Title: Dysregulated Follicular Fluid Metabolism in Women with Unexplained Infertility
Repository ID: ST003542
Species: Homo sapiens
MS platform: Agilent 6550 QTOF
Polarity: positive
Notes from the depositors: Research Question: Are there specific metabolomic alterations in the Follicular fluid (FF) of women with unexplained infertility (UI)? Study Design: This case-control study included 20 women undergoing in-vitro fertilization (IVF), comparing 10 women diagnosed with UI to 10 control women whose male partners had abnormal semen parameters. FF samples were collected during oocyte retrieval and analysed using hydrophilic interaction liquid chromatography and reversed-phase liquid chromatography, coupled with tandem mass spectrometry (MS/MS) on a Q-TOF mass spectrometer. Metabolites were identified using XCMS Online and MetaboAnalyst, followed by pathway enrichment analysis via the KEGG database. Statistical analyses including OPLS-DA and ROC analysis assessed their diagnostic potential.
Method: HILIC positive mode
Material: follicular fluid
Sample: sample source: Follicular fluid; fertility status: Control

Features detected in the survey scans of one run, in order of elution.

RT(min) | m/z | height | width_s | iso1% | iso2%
9.69 | 363.094 | 3.6e3 | 36 | - | -
9.69 | 156.960 | 2.5e3 | 33 | - | -
9.69 | 158.121 | 2.4e3 | 33 | - | -
9.69 | 296.206 | 2.1e3 | 223 | - | -
9.75 | 313.036 | 7.5e3 | 566 | - | -
9.75 | 417.177 | 5.4e3 | 563 | - | -
9.75 | 219.084 | 3.6e3 | 385 | - | -
9.75 | 219.102 | 3.1e3 | 59 | - | -
9.75 | 154.132 | 2.8e3 | 537 | - | -
9.75 | 278.108 | 2.5e3 | 180 | - | -
9.75 | 332.126 | 2.2e3 | 36 | - | -
9.75 | 302.184 | 1.9e3 | 88 | - | -
9.75 | 184.065 | 1.9e3 | 33 | - | -
9.81 | 222.078 | 4.8e3 | 520 | - | -
9.81 | 396.227 | 3.3e3 | 41 | - | -
9.81 | 100.111 | 1.8e3 | 33 | - | -
9.87 | 488.213 | 2.2e3 | 71 | - | -
9.94 | 291.097 | 2.9e3 | 31 | - | -
9.94 | 258.276 | 2.1e3 | 42 | - | -
10.00 | 120.082 | 1.9e3 | 162 | - | -
10.00 | 399.203 | 1.8e3 | 31 | - | -
10.06 | 402.209 | 1.1e4 | 23 | - | -
10.06 | 622.313 | 5.7e3 | 23 | - | -
10.06 | 245.093 | 3.5e3 | 551 | - | -
10.06 | 370.196 | 2.1e3 | 35 | - | -
10.06 | 449.202 | 2.1e3 | 26 | - | -
10.13 | 264.103 | 3.9e3 | 453 | - | -
10.13 | 267.124 | 3.6e3 | 113 | - | -
10.13 | 396.220 | 2.8e3 | 34 | - | -
10.13 | 474.244 | 2.6e3 | 50 | - | -
10.13 | 380.252 | 2.1e3 | 154 | - | -
10.13 | 420.231 | 2.1e3 | 23 | - | -
10.19 | 218.211 | 2.2e3 | 122 | - | -
10.19 | 405.175 | 2.1e3 | 46 | - | -
10.19 | 377.136 | 1.7e3 | 27 | - | -
10.19 | 488.249 | 1.7e3 | 24 | - | -
10.25 | 275.275 | 2.8e3 | 128 | - | -
10.25 | 200.095 | 2.2e3 | 147 | - | -
10.25 | 269.114 | 1.8e3 | 121 | - | -
10.25 | 593.312 | 1.6e3 | 47 | - | -
10.39 | 253.145 | 3.8e3 | 113 | - | -
10.39 | 196.099 | 1.8e3 | 16 | - | -
10.45 | 304.175 | 2.5e3 | 32 | - | -
10.45 | 100.111 | 2.0e3 | 80 | - | -
10.45 | 413.260 | 1.8e3 | 54 | - | -
10.52 | 362.209 | 1.9e3 | 28 | - | -
10.59 | 146.080 | 2.8e3 | 50 | - | -
10.59 | 367.138 | 2.6e3 | 15 | - | -
10.59 | 319.164 | 2.2e3 | 107 | - | -
10.64 | 256.174 | 2.1e3 | 167 | - | -
10.64 | 137.067 | 1.9e3 | 23 | - | -
10.71 | 176.099 | 2.7e3 | 47 | - | -
10.71 | 200.137 | 2.0e3 | 76 | - | -
10.78 | 259.090 | 6.7e3 | 15 | - | -
10.78 | 251.080 | 4.1e3 | 98 | - | -
10.78 | 146.089 | 3.3e3 | 201 | - | -
10.78 | 564.352 | 1.7e3 | 34 | - | -
10.83 | 127.049 | 3.6e3 | 15 | - | -
10.83 | 388.247 | 2.2e3 | 128 | - | -
10.83 | 121.075 | 2.1e3 | 118 | - | -
10.91 | 353.223 | 2.2e3 | 53 | - | -
10.91 | 196.099 | 2.0e3 | 82 | - | -
10.97 | 146.087 | 3.3e3 | 19 | - | -
11.03 | 290.158 | 7.1e3 | 27 | - | -
11.03 | 184.064 | 2.0e3 | 38 | - | -
11.03 | 420.232 | 1.7e3 | 34 | - | -
11.10 | 331.091 | 2.3e3 | 165 | - | -
11.10 | 210.089 | 1.9e3 | 31 | - | -
11.10 | 384.230 | 1.6e3 | 19 | - | -
11.16 | 298.050 | 8.0e3 | 15 | - | -
11.16 | 399.207 | 2.2e3 | 236 | - | -
11.16 | 296.172 | 1.9e3 | 56 | - | -
11.16 | 152.079 | 1.7e3 | 30 | - | -
11.16 | 502.226 | 1.6e3 | 45 | - | -
11.28 | 395.196 | 3.1e3 | 80 | - | -
11.28 | 141.101 | 1.7e3 | 41 | - | -
11.35 | 362.212 | 2.0e3 | 38 | - | -
11.35 | 552.283 | 1.5e3 | 23 | - | -
11.40 | 268.169 | 4.0e3 | 343 | - | -
11.40 | 347.138 | 3.6e3 | 41 | - | -
11.40 | 316.201 | 2.2e3 | 37 | - | -
11.40 | 441.233 | 2.0e3 | 42 | - | -
11.40 | 332.126 | 1.9e3 | 55 | - | -
11.40 | 273.123 | 1.7e3 | 60 | - | -
11.47 | 217.048 | 6.5e3 | 570 | - | -
11.47 | 114.090 | 3.4e3 | 72 | - | -
11.47 | 244.124 | 2.5e3 | 26 | - | -
11.47 | 486.286 | 1.9e3 | 68 | - | -
11.47 | 341.221 | 1.8e3 | 74 | - | -
11.53 | 251.081 | 3.3e3 | 62 | - | -
11.53 | 586.269 | 2.0e3 | 33 | - | -
11.53 | 455.268 | 1.9e3 | 48 | - | -
11.59 | 583.251 | 2.5e3 | 41 | - | -
11.59 | 370.186 | 2.4e3 | 82 | - | -
11.59 | 584.257 | 2.4e3 | 33 | - | -
11.59 | 257.095 | 2.0e3 | 33 | - | -
11.59 | 242.126 | 2.0e3 | 34 | - | -
11.59 | 301.137 | 1.7e3 | 81 | - | -
11.66 | 220.152 | 3.6e3 | 549 | - | -
11.66 | 243.143 | 3.5e3 | 550 | - | -
